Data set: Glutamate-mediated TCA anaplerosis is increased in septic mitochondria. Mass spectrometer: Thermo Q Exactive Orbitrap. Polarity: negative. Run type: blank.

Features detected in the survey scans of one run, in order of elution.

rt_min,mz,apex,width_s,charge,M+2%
27.47,299.187,1.6e6,8,-,-
27.48,223.146,3.7e6,5,1,-
27.48,355.225,2.1e6,12,-,-
27.49,270.208,1.0e7,6,1,-
27.49,229.182,6.7e6,5,1,-
27.49,265.182,6.1e6,11,-,-
27.49,172.135,1.5e6,7,-,-
27.49,290.198,1.4e6,7,-,-
27.49,360.230,1.3e6,5,-,-
27.50,411.288,2.5e6,7,1,-
27.50,417.277,1.5e6,9,1,-
27.51,115.077,8.1e6,5,-,-
27.52,294.172,6.0e6,7,1,-
27.52,372.219,5.6e6,5,1,-
27.52,309.219,5.2e6,9,1,16
27.52,327.165,2.5e6,14,1,-
27.52,369.277,1.5e6,10,1,-
27.54,263.214,3.5e6,14,-,-
27.54,512.409,2.7e6,10,1,-
27.55,256.229,1.0e7,5,1,-
27.55,245.188,5.6e6,13,1,-
27.55,279.159,3.3e6,5,-,-
27.55,73.030,1.9e6,9,-,-
27.55,272.188,1.6e6,12,-,-
27.55,343.261,1.4e6,17,-,-
27.55,184.135,1.2e6,9,-,-
27.56,219.124,2.4e6,54,-,-
27.56,333.208,2.2e6,5,1,-
27.56,287.224,2.2e6,5,1,-
27.57,354.266,2.0e6,6,1,-
27.57,370.203,1.2e6,18,-,-
27.58,349.250,6.1e6,5,-,-
27.58,242.141,6.0e6,7,1,-
27.58,73.030,3.5e6,4,-,-
27.58,350.196,2.7e6,4,1,-
27.58,172.098,2.5e6,9,-,-
27.58,215.166,2.4e6,5,-,-
27.58,363.230,1.4e6,5,1,-
27.58,343.213,1.3e6,9,-,-
27.58,198.151,1.2e6,5,-,-
